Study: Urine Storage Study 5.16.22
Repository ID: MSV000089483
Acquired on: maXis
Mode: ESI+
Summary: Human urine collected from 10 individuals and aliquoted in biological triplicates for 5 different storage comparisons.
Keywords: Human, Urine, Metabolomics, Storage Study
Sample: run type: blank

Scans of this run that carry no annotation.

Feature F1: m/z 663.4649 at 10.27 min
115.0881:7 237.1070:4 361.2370:6 495.2722:5 496.2792:4 660.4662:10 661.3568:10 661.4501:12 663.4678:100

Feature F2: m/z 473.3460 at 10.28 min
471.3304:10 471.3679:11 473.3455:100

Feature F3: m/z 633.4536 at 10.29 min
109.1037:6 139.0775:9 139.1442:3 149.1344:8 151.1478:12 167.1420:7 181.0867:4 195.1398:18 196.1395:4 326.1938:3 362.2422:4 630.8903:4 631.3278:4 631.4412:14 633.4533:100

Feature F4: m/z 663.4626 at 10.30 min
123.0407:4 137.0592:7 237.1095:4 361.2383:8 495.2609:8 551.3268:4 660.4885:5 661.3582:11 661.4373:6 661.4861:13 663.4650:100

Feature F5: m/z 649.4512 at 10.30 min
111.1146:4 123.0410:5 195.1037:4 293.1377:3 309.2785:6 362.2440:6 646.4219:4 646.4950:6 647.3562:7 647.4697:51 649.4514:100

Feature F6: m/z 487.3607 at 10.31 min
123.0416:3 197.0801:2 209.0785:2 279.1594:1 419.1830:2 485.3440:6 485.3804:8 487.3605:100

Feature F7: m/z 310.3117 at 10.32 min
81.0717:73 102.0917:65 268.2955:100

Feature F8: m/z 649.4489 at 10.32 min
123.0409:6 137.0569:3 237.1451:4 255.1188:3 309.2916:4 361.2462:5 646.4786:8 647.3396:9 647.4684:48 649.4513:100

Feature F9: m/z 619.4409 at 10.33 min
125.9922:5 168.0022:3 208.9703:3 287.9480:4 288.9307:3 289.9467:6 290.9207:3 291.9420:3 329.9558:5 331.9538:9 349.9606:3 351.9628:9 352.9435:3 353.9526:5 371.9727:4 373.9648:4 391.9776:4 393.9690:25 395.9662:6 411.9832:3 413.9760:18 415.9720:14 416.9607:5 435.9789:3 455.9875:25 457.9787:6 475.9938:25 477.9897:37 478.9844:4 540.0047:100 541.0085:9 558.0166:34 559.0027:4 617.3640:4 617.4265:8 619.4398:75

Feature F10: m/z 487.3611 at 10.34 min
123.0425:2 181.0852:2 485.2797:2 485.3851:6 487.3596:100

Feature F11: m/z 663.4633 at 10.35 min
89.0621:4 237.1071:4 351.3041:4 361.2278:5 495.2677:5 661.3511:5 661.4609:17 663.4625:100

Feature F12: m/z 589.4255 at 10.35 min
133.0873:6 153.0519:3 165.0539:3 197.0798:3 255.1182:3 275.1238:3 587.2864:3 587.4097:17 587.4958:4 589.4258:100

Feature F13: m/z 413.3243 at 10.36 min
366.4200:3 371.1619:2 396.4176:3 411.3015:4 413.3226:100

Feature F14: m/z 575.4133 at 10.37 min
133.0870:3 237.1137:2 572.4177:2 572.5117:2 573.3035:2 573.3923:8 573.4272:11 573.5052:3 573.8397:2 575.4119:100

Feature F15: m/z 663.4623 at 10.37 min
311.2904:4 361.2358:8 369.1938:3 381.1975:3 660.4436:4 661.3524:6 661.4509:13 663.4622:100

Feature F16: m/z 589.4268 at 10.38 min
119.0914:4 207.0996:3 586.4200:4 587.3642:3 587.4098:19 587.5037:2 589.4290:100

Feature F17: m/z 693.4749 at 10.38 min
123.1177:4 163.0821:4 309.2822:5 392.2156:4 690.5137:7 691.3610:10 691.4943:45 693.4802:100

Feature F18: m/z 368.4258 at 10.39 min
85.1023:1 95.0880:1 130.1230:1 133.0886:2 183.0594:1 268.2633:1 324.3268:11 325.3383:2 366.3696:1 368.4255:100

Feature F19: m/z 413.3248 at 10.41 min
378.4067:3 411.3044:4 413.3241:100

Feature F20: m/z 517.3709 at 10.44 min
123.0819:3 252.1294:2 305.1485:2 347.1807:2 514.4121:2 515.3158:5 515.3891:18 517.3710:100

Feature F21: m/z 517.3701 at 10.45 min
71.0839:2 123.0431:2 195.1057:2 349.1854:2 515.3591:11 515.3864:14 515.4410:2 517.3709:100

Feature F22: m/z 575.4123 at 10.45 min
134.0893:2 572.4210:3 573.2811:2 573.3672:5 573.4139:9 575.4109:100

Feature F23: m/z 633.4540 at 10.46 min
89.0597:4 133.0863:4 193.0830:4 253.1029:3 361.2378:4 630.4288:4 631.4368:14 633.4533:100

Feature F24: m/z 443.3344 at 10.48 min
177.0894:2 277.2152:3 441.2364:2 441.3245:3 443.3340:100

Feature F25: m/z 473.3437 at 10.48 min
101.0643:2 471.3297:12 471.3639:12 473.3457:100

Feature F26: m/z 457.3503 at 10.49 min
261.1253:3 455.3352:12 457.3514:100

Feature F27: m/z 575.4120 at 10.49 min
107.0843:2 149.1075:2 572.4251:3 573.3069:2 573.3870:5 573.4348:7 575.4113:100

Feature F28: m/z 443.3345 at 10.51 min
123.0401:2 137.0963:2 165.0939:2 233.1878:2 277.2160:2 295.1548:2 315.1915:2 441.3189:3 443.3339:100

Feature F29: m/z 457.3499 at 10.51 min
123.0420:5 183.0637:3 193.0831:3 221.1187:3 269.1373:3 455.3323:10 457.3500:100

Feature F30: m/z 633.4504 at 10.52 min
124.1223:3 151.0747:4 361.2367:4 631.4420:12 633.4537:100

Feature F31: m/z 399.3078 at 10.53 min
121.0659:4 165.0930:3 166.0943:2 283.2656:3 296.2973:7 396.4179:3 397.2949:4 399.3095:100

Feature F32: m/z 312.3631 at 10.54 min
312.2663:4 312.3261:25 312.3633:100

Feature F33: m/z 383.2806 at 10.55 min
93.0715:11 121.0619:14 165.0906:13 324.3259:100 325.3338:20 340.3576:12 381.2232:11

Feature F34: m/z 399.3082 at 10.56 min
89.0599:2 93.0681:2 121.0651:7 123.0417:2 133.0862:2 147.0792:2 165.0910:2 227.1273:4 283.2653:3 296.2936:5 311.2977:5 397.3333:2 397.4622:3 399.3088:100

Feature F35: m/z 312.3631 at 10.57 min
123.0804:6 312.3644:100

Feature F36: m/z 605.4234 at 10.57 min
237.1072:4 602.4769:7 603.3062:3 603.4411:40 605.4231:100

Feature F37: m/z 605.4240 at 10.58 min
123.0470:2 309.2762:2 603.3126:2 603.4448:27 605.4210:100

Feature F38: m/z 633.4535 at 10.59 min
297.1320:5 361.2373:5 630.4142:4 631.3621:5 631.4333:19 631.5649:5 633.4519:100

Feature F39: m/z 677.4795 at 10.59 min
341.1537:5 675.3550:5 675.4622:11 675.5100:7 675.5908:5 677.4792:100

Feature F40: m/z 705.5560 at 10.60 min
151.1481:18 203.1761:21 333.2816:100 334.2813:28 361.2408:25 669.5892:31 670.5915:32 702.4680:22 702.5209:18 703.4905:66
